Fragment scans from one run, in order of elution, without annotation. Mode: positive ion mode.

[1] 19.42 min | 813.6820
796.763 999
796.169 267
778.627 351
699.603 213
600.592 399
598.684 130
597.345 119
572.648 302
571.283 300
551.798 164
542.506 138
540.430 149
520.267 113
518.558 470
516.504 423
468.333 410
450.311 144
258.134 130

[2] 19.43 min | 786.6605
769.631 891
743.402 138
625.475 462
601.590 242
599.428 547
575.622 181
571.770 265
506.444 68
491.506 166
489.527 117
487.585 190
465.288 158
463.349 75
449.429 175
312.272 95
281.207 73
261.278 214
184.093 999

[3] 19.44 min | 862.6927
845.528 999
827.817 203
705.679 254
647.397 196
623.564 406
622.968 326
621.489 540
613.467 228
597.409 506
595.546 200
567.454 357
565.505 348
541.492 333
517.450 607
474.980 325
337.331 236
297.163 311
262.094 281

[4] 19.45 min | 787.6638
770.491 999
646.493 65
602.672 64
600.614 545
599.662 128
574.527 105
572.490 83
546.612 236
533.022 91
524.009 140
520.369 185
519.588 75
518.804 82
492.506 122
491.125 82
466.232 160
465.560 118
184.123 341

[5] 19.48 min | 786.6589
769.575 999
751.565 136
645.701 109
599.360 294
575.541 108
573.610 319
569.506 200
547.458 153
531.020 92
519.381 195
517.336 121
515.576 98
506.583 108
504.366 137
489.314 190
465.788 105
465.147 113
184.006 332

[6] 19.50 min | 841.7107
824.469 999
823.457 446
806.528 103
805.641 43
600.453 189
599.434 207
598.444 136
597.445 128
574.473 60
573.436 64
572.444 74
571.451 68
570.397 53
569.417 60
546.402 79
545.397 105
544.418 109
543.371 139

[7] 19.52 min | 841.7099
824.548 999
823.606 229
806.578 87
600.473 158
599.510 126
598.489 142
597.424 82
574.416 69
573.399 50
572.378 90
571.411 61
570.368 62
569.403 47
548.392 32
546.435 65
545.494 88
544.384 76
543.366 112

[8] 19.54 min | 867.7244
850.589 388
849.546 999
832.603 38
831.535 94
601.476 40
600.512 65
599.486 154
598.487 87
597.454 156
596.523 36
595.387 73
573.457 85
572.430 49
571.388 151
570.460 74
569.434 205
568.429 34
337.257 36

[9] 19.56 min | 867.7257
850.557 999
849.537 651
832.437 103
831.440 41
601.488 40
600.470 101
599.448 139
598.430 130
597.437 135
596.375 57
595.473 54
574.465 49
573.405 72
572.374 107
571.397 141
570.410 135
569.393 186
337.239 42

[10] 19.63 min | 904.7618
887.594 818
886.871 999
853.755 382
851.537 398
648.497 464
647.383 218
624.477 442
622.590 171
621.276 331
620.359 201
613.547 489
605.640 387
603.543 137
598.771 157
576.375 248
559.257 197
547.633 140
335.398 145

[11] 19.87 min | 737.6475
720.461 126
702.546 41
576.447 999
575.426 225
548.431 22
492.323 34
466.292 76
465.378 45
464.330 731
463.335 356
440.276 548
439.379 421
438.356 21
437.250 22
313.283 23
264.282 36
263.166 45
245.200 20

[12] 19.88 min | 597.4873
541.392 92
523.366 139
339.242 112
338.215 97
337.212 999
319.205 297
317.211 535
263.107 172
261.152 152
245.116 90
243.120 170
175.021 106
173.045 143
163.013 101
161.020 134
158.983 113
146.984 115
144.956 95

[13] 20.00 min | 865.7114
848.618 999
830.477 572
752.523 196
624.465 437
609.781 132
600.867 232
598.621 519
568.627 194
520.509 178
519.473 630
518.867 126
497.427 119
441.222 247
335.953 221
313.333 123
312.825 140
287.249 104
244.029 187

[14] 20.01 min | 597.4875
523.417 95
339.173 109
338.194 82
337.239 999
335.202 105
319.178 220
317.217 497
299.141 75
263.141 133
261.142 127
245.141 77
243.129 169
175.051 91
172.995 119
160.997 135
158.996 88
149.014 79
144.945 84

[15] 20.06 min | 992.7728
975.638 297
975.043 29
957.925 24
909.815 25
851.708 34
785.678 23
695.389 103
671.305 27
647.378 999
645.632 35
621.171 30
523.298 24
522.385 20
433.477 20
337.096 35
311.132 54
269.104 54
244.817 29

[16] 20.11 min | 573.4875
499.414 343
481.423 180
337.232 491
319.197 999
317.211 260
313.207 693
311.167 387
263.134 664
245.123 325
237.134 899
219.102 388
189.032 191
177.020 205
175.125 255
163.030 328
160.976 245
148.990 285
135.005 252

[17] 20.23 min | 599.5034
525.402 220
339.167 195
338.264 208
337.195 447
319.179 999
318.195 166
317.204 226
301.190 119
263.137 538
245.143 283
189.007 155
177.009 156
175.043 208
172.991 113
162.994 180
160.997 137
159.005 120
149.019 148

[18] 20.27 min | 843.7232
826.555 790
825.562 999
808.639 60
807.582 99
601.464 113
600.495 175
599.432 275
598.428 45
597.457 80
575.462 55
574.500 102
573.503 157
572.430 81
571.419 165
548.420 48
547.431 88
546.402 150
545.382 335

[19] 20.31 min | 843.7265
826.550 999
825.587 226
808.584 93
602.442 32
601.451 43
600.471 204
599.424 146
598.385 45
597.482 40
575.396 36
574.492 96
573.437 68
572.382 110
571.466 81
548.485 47
547.427 43
546.384 190
545.440 175

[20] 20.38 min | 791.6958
774.494 999
756.558 264
602.471 406
601.469 130
576.424 748
575.453 358
574.397 660
573.466 273
548.462 197
546.380 166
520.422 474
519.435 233
518.337 283
517.364 186
494.352 605
493.418 355
492.361 189
491.374 187

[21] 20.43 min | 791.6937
774.480 999
756.587 208
602.404 425
601.470 120
576.459 812
575.410 264
574.426 745
573.453 241
548.494 132
546.521 154
522.278 130
520.423 632
519.412 308
518.401 221
517.350 154
494.405 557
493.389 334
492.394 182

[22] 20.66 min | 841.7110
824.530 999
806.536 147
602.331 98
600.414 230
599.455 87
576.425 235
575.341 79
574.429 380
573.445 205
570.476 69
568.439 66
548.439 67
546.396 62
544.414 81
543.354 83
520.363 89
496.389 105
495.376 102

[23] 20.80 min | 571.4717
497.435 199
479.307 179
339.196 191
337.193 989
319.225 501
317.150 532
313.198 513
311.162 999
291.174 272
263.139 287
235.094 232
217.234 255
175.009 223
163.028 186
161.014 236
148.941 195
146.981 194
134.978 179

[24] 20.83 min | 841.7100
824.585 999
806.567 116
602.603 68
600.454 242
599.599 142
576.540 347
575.306 172
574.486 268
573.447 204
570.471 66
568.358 152
546.329 107
544.489 91
520.377 62
519.523 88
496.428 198
495.342 129
312.308 88

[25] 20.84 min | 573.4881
517.266 174
499.363 341
337.223 513
319.215 999
317.203 255
313.231 724
311.193 356
263.163 764
245.093 257
237.110 855
219.139 340
177.058 184
174.982 238
162.981 265
160.973 248
148.974 308
146.964 181
135.079 337

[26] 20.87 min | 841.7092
824.514 999
806.565 114
624.361 91
602.521 123
600.468 220
576.461 251
575.448 85
574.453 412
573.445 204
572.625 79
568.508 123
546.453 95
544.521 85
543.505 152
519.552 97
496.412 143
495.480 108
494.959 85

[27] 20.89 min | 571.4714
515.360 180
497.387 220
337.223 767
319.225 403
317.205 554
313.215 558
311.188 999
291.155 246
263.149 235
245.114 182
243.123 198
235.121 224
217.062 233
175.110 183
173.051 217
161.009 222
147.116 182
134.980 164

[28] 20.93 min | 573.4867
517.338 177
499.415 474
337.175 431
319.217 999
317.212 247
313.225 702
311.183 485
263.128 712
245.137 242
237.121 736
219.129 270
175.178 327
173.014 176
162.984 292
161.036 206
149.029 304
147.003 195
134.972 283

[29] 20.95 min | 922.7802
906.052 57
905.542 999
904.444 400
887.607 99
626.529 52
625.479 201
624.490 275
623.475 132
603.430 61
602.489 65
601.431 448
600.483 697
599.469 272
576.530 55
575.438 61
574.406 47
338.221 56
337.205 64

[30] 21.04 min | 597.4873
523.438 135
339.243 161
337.229 999
335.238 117
319.191 241
317.206 552
311.199 140
263.146 149
261.145 121
245.121 109
243.112 190
187.063 89
175.067 117
173.041 110
162.958 92
160.976 98
159.032 106
144.993 87

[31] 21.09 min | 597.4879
523.343 116
339.187 175
337.214 999
335.181 98
319.184 276
317.232 539
311.285 144
263.131 139
261.144 134
245.063 99
243.121 167
175.011 122
173.021 137
163.080 90
161.009 86
158.952 135
146.951 88
144.968 98

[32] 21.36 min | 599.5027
543.403 135
525.456 221
507.441 124
339.322 185
337.213 403
319.221 999
317.221 165
301.218 113
263.153 668
245.095 294
189.020 112
176.979 118
175.085 250
163.002 174
160.990 162
159.029 116
148.991 161
146.938 128

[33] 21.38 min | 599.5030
543.380 177
525.464 253
339.267 179
338.184 100
337.215 430
319.186 999
317.182 250
301.181 104
263.135 646
249.143 137
245.152 332
189.014 101
177.022 104
175.076 211
162.968 170
161.015 193
149.000 140
146.964 114

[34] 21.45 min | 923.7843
906.600 999
888.544 128
822.250 29
652.435 26
650.467 27
628.681 64
626.551 144
625.557 95
624.702 35
623.345 28
602.451 247
601.464 177
600.476 152
599.564 56
578.521 60
577.492 118
576.379 94
575.547 32

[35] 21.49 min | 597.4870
541.398 151
523.399 196
505.451 129
339.254 151
337.217 999
319.177 328
317.234 691
311.212 195
299.143 110
263.163 181
261.151 146
243.142 213
187.073 105
175.033 122
173.016 129
160.990 153
159.011 130
145.000 130

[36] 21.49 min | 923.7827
906.586 999
888.767 67
650.416 45
626.528 162
625.987 49
625.436 71
624.464 83
603.448 27
602.454 206
601.437 114
600.486 117
599.515 59
578.475 89
577.497 77
576.466 85
338.081 26
313.240 30
311.306 31

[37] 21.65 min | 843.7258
826.587 999
809.254 38
808.554 153
601.519 56
600.519 66
599.959 45
598.586 86
578.539 68
576.423 647
575.443 331
574.510 68
572.262 45
570.431 225
569.440 118
547.309 142
546.269 88
496.048 64
233.198 41

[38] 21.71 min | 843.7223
826.704 999
825.754 107
824.991 68
815.441 65
808.642 178
602.511 77
601.796 121
600.510 207
599.631 79
582.719 75
578.556 145
576.593 288
575.187 378
570.554 84
569.341 152
546.221 78
545.610 85
310.180 73

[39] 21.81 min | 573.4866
499.402 248
481.337 196
337.198 516
319.175 999
317.142 367
313.207 779
311.239 454
263.159 738
261.234 183
245.176 362
243.123 196
237.134 659
219.107 284
175.025 259
162.998 304
161.035 230
149.064 301
135.018 267

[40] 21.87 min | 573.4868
517.350 183
499.433 342
339.285 203
337.210 482
319.192 999
317.196 395
313.188 795
311.173 505
263.116 743
245.139 306
237.097 783
219.073 319
175.073 247
163.030 321
161.051 253
148.991 330
146.984 189
134.979 293

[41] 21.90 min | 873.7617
856.540 999
855.415 47
838.578 89
602.438 116
601.501 122
600.479 178
599.473 89
578.565 45
577.447 60
576.471 190
575.440 178
574.463 141
573.452 59

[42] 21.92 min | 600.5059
543.400 106
526.430 119
525.457 186
339.157 150
338.212 101
337.232 275
320.195 262
319.215 999
317.225 120
264.138 129
263.122 634
245.124 284
189.068 139
177.038 105
175.040 205
163.016 178
161.011 145
148.983 140

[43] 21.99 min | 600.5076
544.525 132
543.446 145
526.467 168
525.415 165
337.204 308
320.204 387
319.206 999
317.254 156
264.162 232
263.144 651
245.137 318
189.042 156
177.018 135
175.050 235
163.011 231
160.997 170
149.012 162
146.958 123

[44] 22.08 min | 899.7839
882.629 999
881.627 423
864.588 72
863.621 31
604.511 25
603.466 48
602.480 297
601.495 323
600.492 253
599.500 202
598.446 23
577.449 29
576.497 24

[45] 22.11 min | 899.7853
882.620 999
881.581 374
864.606 71
863.613 20
604.460 33
603.517 36
602.443 278
601.463 301
600.483 269
599.453 203
598.381 33
577.457 23
576.401 23

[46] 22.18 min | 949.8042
932.633 999
931.608 140
914.616 86
652.489 215
651.503 133
650.505 150
649.535 125
627.594 25
604.577 104
603.488 127
602.414 219
601.430 146
600.428 92
599.456 82
340.323 27
339.198 34
337.199 24
313.153 33

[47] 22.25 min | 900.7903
883.634 834
882.638 999
865.648 61
864.616 70
605.644 24
604.526 46
603.465 254
602.461 523
601.495 423
600.439 440
599.466 195
577.482 21

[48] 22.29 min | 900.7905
883.677 660
882.662 999
865.671 44
864.672 55
604.551 36
603.463 159
602.440 455
601.472 369
600.498 389
599.448 183

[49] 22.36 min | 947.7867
930.664 686
929.728 190
912.636 61
650.467 171
649.510 96
648.451 180
647.481 146
626.376 86
625.405 63
604.376 47
602.448 939
601.475 999
600.481 124
599.396 85
339.237 60
337.197 35
311.175 117
293.105 74

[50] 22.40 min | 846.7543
829.984 189
829.391 627
828.380 36
811.606 112
731.702 25
601.428 258
577.389 73
575.429 706
573.398 999
572.354 45
551.712 29
549.431 609
548.702 28
547.382 217
311.218 22
263.190 22

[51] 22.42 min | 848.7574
831.563 988
830.572 257
813.591 177
812.451 49
603.474 263
602.572 248
601.445 62
579.463 66
577.438 623
576.534 768
575.430 999
574.469 955
573.492 283
551.453 426
550.506 499
549.458 324
548.426 279
547.365 86

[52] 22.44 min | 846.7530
829.549 681
828.613 131
811.617 126
603.464 29
601.505 320
600.433 25
577.502 74
576.486 31
575.458 801
574.427 30
573.409 999
551.468 24
549.420 598
548.324 42
547.343 255
313.214 34
263.098 31

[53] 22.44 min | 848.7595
831.596 968
830.644 312
813.620 218
603.455 223
602.446 310
601.486 109
579.433 70
578.506 80
577.441 555
576.476 760
575.473 999
574.503 935
573.464 346
551.439 397
550.445 490
549.453 378
548.466 296
547.398 77

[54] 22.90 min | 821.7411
804.475 226
803.652 73
604.703 42
603.418 35
578.479 150
577.397 135
576.402 830
575.479 646
551.516 29
550.446 267
549.465 293
548.398 930
547.383 999
524.434 491
523.457 610
522.445 229
521.452 207
319.342 24

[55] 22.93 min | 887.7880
870.603 999
617.848 54
615.539 86
602.501 606
601.467 108
600.630 206
590.516 365
589.565 113
588.424 429
587.349 227
575.437 54
574.526 50
521.637 56
484.290 67
474.326 91
313.313 102
286.815 66
277.199 53

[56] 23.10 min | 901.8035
884.650 999
883.685 595
883.069 28
866.621 128
865.699 63
605.419 28
604.491 299
603.495 401
602.466 738
601.462 758
600.462 189
599.530 67
579.474 24

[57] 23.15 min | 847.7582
831.050 44
830.505 797
829.523 60
812.610 97
602.418 220
601.456 140
578.563 115
577.516 58
576.441 622
575.422 425
574.437 999
573.409 567
552.506 76
550.443 505
549.416 277
548.503 260
547.510 86
313.205 53

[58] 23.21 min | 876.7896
859.589 679
858.555 698
841.564 85
840.543 71
605.452 35
604.472 119
603.446 394
602.457 999
601.493 403
600.489 24
579.495 216
578.499 563
577.476 537
576.460 686
575.512 337

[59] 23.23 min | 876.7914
859.663 136
859.134 106
858.586 861
841.502 27
840.646 125
604.498 100
603.467 138
602.484 999
601.506 476
600.578 33
579.437 51
578.439 497
577.502 311
576.469 687
575.423 349
313.221 25

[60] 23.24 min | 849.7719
832.511 45
831.573 151
813.586 20
603.442 57
578.419 58
577.444 245
576.461 268
575.459 999
574.504 68
552.441 74
551.448 336
550.484 75
549.455 216
313.244 20

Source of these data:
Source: Mus musculus
MS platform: LTQ-FT Thermo Scientific
Study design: Lipid droplets were isolated from hepatocytes of mice that were fed normal chow, fasted, or fed a high-fat diet. Lipidomic profiles of triacylglycerols and phospholipids were compared to see how nutritional stress changes the lipid droplet lipidome.
Method: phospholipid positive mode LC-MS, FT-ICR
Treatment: fasted, normal chow diet
Genotype: wild type
Material: hepatocyte lipid droplets
Title: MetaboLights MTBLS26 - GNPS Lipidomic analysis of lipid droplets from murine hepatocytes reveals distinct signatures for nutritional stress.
